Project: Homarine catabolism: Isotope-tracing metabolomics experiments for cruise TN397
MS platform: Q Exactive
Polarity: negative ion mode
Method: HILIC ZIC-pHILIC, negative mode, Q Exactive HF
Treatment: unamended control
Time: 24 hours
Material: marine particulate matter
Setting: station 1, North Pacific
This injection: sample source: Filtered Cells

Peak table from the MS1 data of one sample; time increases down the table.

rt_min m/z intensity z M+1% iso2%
15.65 118.0037 5.6e4 - - -
15.65 242.1048 5.1e4 - - -
15.65 126.0187 5.0e4 - - -
15.65 220.0838 4.3e4 - - -
15.67 175.0242 2.5e5 - - -
15.67 135.0384 5.2e4 - - -
15.67 93.0196 4.7e4 - - -
15.68 61.0174 5.2e5 - - -
15.68 214.0808 8.8e4 - - -
15.68 240.8710 6.7e4 - - -
15.70 172.0067 4.2e4 - - -
15.73 114.0550 4.5e4 - - -
15.75 76.9902 4.1e5 - - -
15.75 241.0846 5.7e4 - - -
15.75 61.0106 5.7e4 - - -
15.75 138.9368 4.2e4 - - -
15.76 234.8723 4.3e4 - - -
15.78 150.9586 5.0e4 - - -
15.79 164.0572 4.9e4 - - -
15.79 167.0568 4.2e4 - - -
15.81 107.0240 4.5e5 - - -
15.81 138.0664 2.7e5 - - -
15.81 135.0191 7.5e4 - - -
15.81 83.9930 7.2e4 - - -
15.81 176.0572 7.1e4 - - -
15.81 68.0243 6.5e4 - - -
15.81 119.0353 6.4e4 - - -
15.81 89.9797 6.2e4 - - -
15.81 168.0771 5.6e4 - - -
15.81 172.0703 5.1e4 - - -
15.81 168.0408 5.1e4 - - -
15.81 112.0506 4.7e4 - - -
15.81 160.0702 4.7e4 - - -
15.81 181.0727 4.6e4 - - -
15.81 199.0736 4.5e4 - - -
15.81 124.0588 4.4e4 - - -
15.82 96.0080 1.5e5 - - -
15.82 196.0625 8.0e4 - - -
15.82 213.0892 6.9e4 - - -
15.82 66.0166 6.5e4 - - -
15.82 214.0805 6.1e4 - - -
15.82 122.0544 4.8e4 - - -
15.84 132.9834 5.3e5 - - -
15.84 149.0348 5.5e4 - - -
15.84 83.0321 4.5e4 - - -
15.86 205.1595 5.8e4 - - -
15.98 117.0198 1.3e5 - - -
15.98 107.0369 9.4e4 - - -
15.98 115.0503 7.6e4 - - -
15.98 93.0197 6.0e4 - - -
15.98 139.0616 5.3e4 - - -
15.98 112.0506 4.9e4 - - -
15.98 108.0322 4.5e4 - - -
15.98 109.0508 4.3e4 - - -
15.98 172.9574 4.2e4 - - -
15.98 158.0545 4.2e4 - - -
16.00 123.0383 4.9e4 - - -
16.01 243.1000 5.1e4 - - -
16.01 171.1384 4.7e4 - - -
16.03 239.1056 5.9e4 - - -
16.03 190.0618 4.9e4 - - -
16.03 203.0572 4.8e4 - - -
16.03 172.0510 4.8e4 - - -
16.03 151.0698 4.6e4 - - -
16.03 146.0463 4.6e4 - - -
16.03 168.0408 4.4e4 - - -
16.04 76.9902 4.0e5 - - -
16.06 133.0398 1.8e5 - - -
16.06 114.0186 1.7e5 - - -
16.06 203.0935 8.6e4 - - -
16.06 200.0575 7.1e4 - - -
16.06 148.0620 7.0e4 - - -
16.06 164.0653 5.7e4 - - -
16.06 172.0703 5.4e4 - - -
16.06 197.0829 5.1e4 - - -
16.06 109.0033 4.7e4 - - -
16.06 185.0463 4.5e4 - - -
16.08 97.0396 3.7e5 - - -
16.08 120.0193 1.5e5 - - -
16.08 134.9599 8.1e4 - - -
16.08 96.0318 5.6e4 - - -
16.08 132.0387 5.3e4 - - -
16.08 147.0556 5.3e4 - - -
16.08 131.0435 4.7e4 - - -
16.08 232.0841 4.7e4 - - -
16.08 102.0186 4.6e4 - - -
16.09 149.0348 4.3e4 - - -
16.09 137.0711 4.2e4 - - -
16.12 224.0942 4.9e4 - - -
16.12 83.0321 4.3e4 - - -
16.14 61.0270 7.7e4 - - -
16.15 107.0240 4.0e5 - - -
16.17 95.0240 4.6e5 - - -
16.17 61.0365 8.9e4 - - -
16.17 89.9797 5.2e4 - - -
16.17 145.0399 4.3e4 - - -
16.19 80.0242 7.2e4 - - -
16.19 114.0550 5.1e4 - - -
16.23 199.0735 5.3e4 - - -
16.25 119.0353 5.9e4 - - -
16.25 85.0032 5.7e4 - - -
16.25 61.0430 5.4e4 - - -
16.26 213.0891 5.8e4 - - -
16.30 61.0095 4.3e4 - - -
16.31 108.0322 5.8e4 - - -
16.31 68.0243 4.4e4 - - -
16.33 61.9695 5.8e4 - - -
16.34 61.0175 4.0e5 - - -
16.34 157.0114 6.3e4 - - -
16.34 237.1245 4.5e4 - - -
16.37 150.9587 5.8e4 - - -
16.44 61.0037 1.1e5 - - -
16.47 148.0621 5.5e4 - - -
16.48 61.0175 3.4e5 - - -
16.51 214.0791 5.3e4 - - -
16.54 61.0362 7.1e4 - - -
16.54 208.9498 5.6e4 - - -
16.54 112.0030 4.3e4 - - -
16.56 61.0267 7.4e4 - - -
16.58 207.9530 4.4e4 - - -
16.59 76.9902 4.3e5 - - -
16.59 61.0042 9.8e4 - - -
16.59 89.9797 4.3e4 - - -
16.62 86.0236 4.6e5 - - -
16.64 61.9981 1.2e5 - - -
16.67 61.0174 3.7e5 - - -
16.67 141.0007 7.5e4 - - -
16.67 68.0242 6.2e4 - - -
16.68 76.9902 4.7e5 - - -
16.68 94.9632 5.4e4 - - -
16.70 150.9586 4.7e4 - - -
16.70 108.0323 4.3e4 - - -
16.71 123.0383 5.1e4 - - -
16.71 228.0700 4.2e4 - - -
16.71 119.0479 4.2e4 - - -
16.73 213.0891 6.7e4 - - -
16.73 132.0387 4.4e4 - - -
16.75 208.9497 4.8e4 - - -
16.76 165.0409 5.2e4 - - -
16.78 61.0362 5.8e4 - - -
16.79 61.0268 8.4e4 - - -
16.79 93.0003 4.8e4 - - -
16.82 93.0195 5.0e4 - - -
16.84 122.0350 5.7e5 - - -
16.84 214.0814 7.9e4 - - -
16.84 147.0556 5.6e4 - - -
16.84 61.0101 5.1e4 - - -
16.85 176.0824 5.7e4 - - -
16.85 149.9619 4.6e4 - - -
16.87 61.0019 2.6e5 - - -
16.87 61.0045 1.0e5 - - -
16.87 103.0390 5.1e4 - - -
16.88 123.0383 6.0e4 - - -
16.88 118.9259 4.9e4 - - -
16.90 137.0711 4.6e4 - - -
16.91 172.0510 5.6e4 - - -
16.93 122.0238 4.3e4 - - -
16.95 114.9330 6.8e4 - - -
16.95 91.0389 5.6e4 - - -
16.96 256.9468 5.8e4 - - -
16.96 127.0140 4.6e4 - - -
16.98 134.8937 1.2e5 - - -
16.98 61.0362 9.6e4 - - -
16.99 61.0273 8.3e4 - - -
16.99 61.0105 5.1e4 - - -
17.02 61.9982 1.1e5 - - -
17.02 102.0549 6.7e4 - - -
17.02 136.8907 4.2e4 - - -
17.04 117.9277 1.5e5 - - -
17.04 194.9055 1.4e5 - - -
17.04 176.0824 4.7e4 - - -
17.05 203.0572 4.9e4 - - -
17.05 241.0845 4.7e4 - - -
17.07 190.0618 4.8e4 - - -
17.08 99.9247 6.0e4 - - -
17.08 211.0735 4.3e4 - - -
17.11 135.0384 5.5e4 - - -
17.11 139.0141 4.5e4 - - -
17.13 110.0369 5.0e4 - - -
17.13 156.9424 4.6e4 - - -
17.16 137.0347 2.1e5 - - -
17.16 230.1048 5.7e4 - - -
17.16 165.0409 5.6e4 - - -
17.16 180.0773 5.5e4 - - -
17.16 118.0037 5.0e4 - - -
17.16 226.9448 4.5e4 - - -
17.16 215.0937 4.4e4 - - -
17.16 237.0892 4.2e4 - - -
17.18 117.0911 4.3e4 - - -
17.19 158.0353 5.8e4 - - -
17.19 157.0114 5.4e4 - - -
17.19 207.9530 4.7e4 - - -
17.21 209.0088 2.8e5 - - -
17.21 165.0186 8.5e4 - - -
17.21 164.0570 4.6e4 - - -
17.21 61.2212 4.5e4 - - -
17.21 102.0185 4.3e4 - - -
17.21 170.0466 4.2e4 - - -
17.22 99.0077 5.2e4 - - -
17.22 150.9586 5.0e4 - - -
17.22 160.0701 4.6e4 - - -
17.24 96.9590 5.1e5 - - -
17.24 61.0175 4.0e5 - - -
17.25 98.0237 3.0e5 - - -
17.25 61.0361 8.8e4 - - -
17.25 123.0302 4.3e4 - - -
17.27 205.1595 5.1e4 - - -
17.28 255.1002 4.8e4 - - -
17.28 92.0130 4.7e4 - - -
17.28 226.0735 4.5e4 - - -
17.30 103.0291 4.7e4 - - -
17.32 126.0187 5.0e4 - - -
17.32 168.0771 4.7e4 - - -
17.32 137.0711 4.6e4 - - -
17.33 61.0039 1.2e5 - - -
17.35 136.0143 4.6e4 - - -
17.39 114.9330 7.9e4 - - -
17.39 61.0088 5.9e4 - - -
17.39 99.9247 5.8e4 - - -
17.39 168.0408 5.3e4 - - -
17.39 119.0479 4.8e4 - - -
17.39 113.0234 4.2e4 - - -
17.41 107.0240 4.3e5 - - -
17.41 117.9277 1.9e5 - - -
17.41 188.0938 5.6e4 - - -
17.41 125.0711 5.5e4 - - -
17.41 118.0036 4.9e4 - - -
17.42 134.0351 5.5e5 - - -
17.42 76.9902 4.9e5 - - -
17.42 194.9055 1.6e5 - - -
17.42 176.0460 9.0e4 - - -
17.42 119.0353 7.8e4 - - -
17.42 155.0355 7.2e4 - - -
17.42 68.0242 7.0e4 - - -
17.42 80.0243 6.3e4 - - -
17.42 232.0841 5.5e4 - - -
17.42 180.0774 5.4e4 - - -
17.42 156.0407 5.0e4 - - -
17.42 118.9258 4.7e4 - - -
17.44 119.0434 4.9e4 - - -
17.44 91.0389 4.7e4 - - -
17.46 213.0733 6.1e4 - - -
17.46 61.0104 5.8e4 - - -
17.47 61.0270 8.2e4 - - -
17.47 256.9468 5.4e4 - - -
17.47 127.0139 4.2e4 - - -
17.49 122.0350 5.6e5 - - -
17.50 92.0130 7.4e4 - - -
17.52 150.9587 4.8e4 - - -
17.53 61.0015 2.8e5 - - -
17.55 208.9497 5.6e4 - - -
17.55 172.0068 4.2e4 - - -
17.56 91.0389 6.0e4 - - -
17.61 96.0274 6.2e4 - - -
17.61 185.0464 5.6e4 - - -
17.61 93.0196 4.8e4 - - -
17.61 139.0617 4.4e4 - - -
17.61 83.0321 4.3e4 - - -
17.63 136.9392 4.6e5 - - -
17.63 134.8937 2.2e5 - - -
17.63 158.0352 7.0e4 - - -
17.63 170.0466 5.4e4 - - -
17.63 112.0506 5.0e4 - - -
17.63 153.0298 5.0e4 - - -
17.64 112.9363 1.5e5 - - -
17.67 117.0196 1.2e5 - - -
17.67 213.0891 7.3e4 - - -
17.67 147.0556 6.5e4 - - -
17.67 96.0193 6.5e4 - - -
17.67 122.0714 6.2e4 - - -
17.67 68.0243 4.9e4 - - -
17.67 93.0003 4.4e4 - - -
17.67 112.0030 4.4e4 - - -
17.69 177.0412 6.3e4 - - -
17.69 66.0166 6.3e4 - - -
17.72 137.0711 4.7e4 - - -
17.72 156.9424 4.6e4 - - -
17.72 144.0196 4.5e4 - - -
17.74 117.0196 1.1e5 - - -
17.74 158.0546 4.5e4 - - -
17.74 168.0772 4.4e4 - - -
17.74 103.0390 4.3e4 - - -
17.75 95.0240 5.7e5 - - -
17.75 86.0236 5.4e5 - - -
17.75 90.0087 5.4e5 - - -
17.75 123.0554 4.9e5 - - -
17.75 107.0369 1.1e5 - - -
17.75 159.0305 8.8e4 - - -
17.75 108.0322 6.1e4 - - -
17.75 243.1000 5.9e4 - - -
17.75 190.0618 5.8e4 - - -
17.75 239.1056 5.8e4 - - -
17.75 211.0736 4.9e4 - - -
17.75 256.9469 4.9e4 - - -
17.75 149.0825 4.7e4 - - -
17.75 150.9587 4.4e4 - - -
17.78 132.0387 4.9e4 - - -
17.78 241.0846 4.6e4 - - -
17.80 94.9632 5.7e4 - - -
17.80 124.0588 5.5e4 - - -
17.81 182.0467 4.2e4 - - -
17.83 117.0195 1.1e5 - - -
17.86 61.0270 7.7e4 - - -
17.86 118.0037 4.8e4 - - -
17.86 135.0384 4.7e4 - - -
17.88 149.9619 5.3e4 - - -
17.88 122.0238 4.9e4 - - -
17.88 162.0304 4.5e4 - - -
17.89 93.0196 5.1e4 - - -
17.89 80.0107 4.2e4 - - -
17.91 207.0885 5.3e4 - - -
17.91 108.0274 4.3e4 - - -
17.93 61.9981 1.2e5 - - -
17.93 82.9598 7.3e4 - - -
17.94 61.0358 1.0e5 - - -
17.94 61.0367 6.2e4 - - -
17.96 61.0018 3.7e5 - - -
17.97 205.1595 4.7e4 - - -
17.99 151.0698 4.5e4 - - -
17.99 144.0196 4.3e4 - - -
18.02 199.0621 6.3e4 - - -
18.02 213.0733 6.0e4 - - -
18.02 108.0322 5.4e4 - - -
18.02 92.0130 4.6e4 - - -
18.02 242.1049 4.4e4 - - -
18.03 83.0320 5.8e4 - - -
18.05 114.0550 5.8e4 - - -
18.05 255.1002 5.7e4 - - -
18.05 69.0163 5.6e4 - - -
18.05 112.0030 5.3e4 - - -
18.05 229.0844 5.0e4 - - -
18.06 213.0888 6.1e4 - - -
18.06 66.0166 5.7e4 - - -
18.06 256.9468 4.5e4 - - -
18.08 207.0885 4.3e4 - - -
18.09 76.9902 4.2e5 - - -
18.09 61.0269 8.8e4 - - -
18.11 61.0016 3.7e5 - - -
18.11 109.9409 4.7e4 - - -
18.13 208.9497 4.9e4 - - -
18.17 205.1594 4.3e4 - - -
18.19 141.0660 6.1e4 - - -
18.19 123.0383 5.6e4 - - -
18.19 218.0681 4.5e4 - - -
18.20 93.0002 4.2e4 - - -
18.23 86.0236 5.7e5 - - -
18.23 107.0240 5.7e5 - - -
18.23 111.0553 4.7e5 - - -
18.23 74.0236 4.1e5 - - -
18.23 151.0617 1.4e5 - - -
18.23 107.0369 1.2e5 - - -
18.23 158.0716 7.6e4 - - -
18.23 119.0353 7.4e4 - - -
18.23 118.0036 7.0e4 - - -
18.23 112.0506 6.4e4 - - -
18.23 190.0617 6.0e4 - - -
18.23 165.0409 5.9e4 - - -
18.23 219.0884 5.4e4 - - -
18.23 156.0406 5.3e4 - - -
18.23 203.0571 5.1e4 - - -
18.23 182.0565 5.1e4 - - -
18.23 168.0771 5.0e4 - - -
18.23 144.0195 4.9e4 - - -
18.23 153.0297 4.7e4 - - -
18.23 241.0844 4.3e4 - - -
18.23 160.0702 4.2e4 - - -
18.25 136.9391 5.3e5 - - -
18.25 119.0241 2.4e5 - - -
18.25 127.0503 1.8e5 - - -
18.25 135.0667 1.4e5 - - -
18.25 125.0711 6.9e4 - - -
18.25 217.0729 6.5e4 - - -
18.25 185.0464 6.4e4 - - -
18.25 68.0242 6.4e4 - - -
18.25 199.0620 5.9e4 - - -
18.25 230.1048 5.7e4 - - -
18.25 243.1000 5.6e4 - - -
18.25 155.0454 5.1e4 - - -
18.25 158.0545 4.6e4 - - -
18.26 148.0620 7.2e4 - - -
18.26 149.0541 6.4e4 - - -
18.28 107.0433 5.8e5 - - -
18.28 133.0510 5.6e5 - - -
18.28 61.0174 5.1e5 - - -
18.28 135.9442 2.6e5 - - -
18.28 183.0671 1.1e5 - - -
18.28 188.0574 1.1e5 - - -
18.28 121.0590 6.7e4 - - -
18.28 103.0291 5.4e4 - - -
18.28 199.0736 5.1e4 - - -
18.28 164.0653 5.1e4 - - -
18.28 123.7439 4.7e4 - - -
18.29 117.0198 1.5e5 - - -
18.29 146.0464 4.6e4 - - -
18.31 167.0568 5.3e4 - - -
18.31 83.0321 4.9e4 - - -
18.31 112.0029 4.2e4 - - -
18.34 208.9494 4.8e4 - - -
18.36 176.0572 6.4e4 - - -
18.36 66.0166 6.4e4 - - -
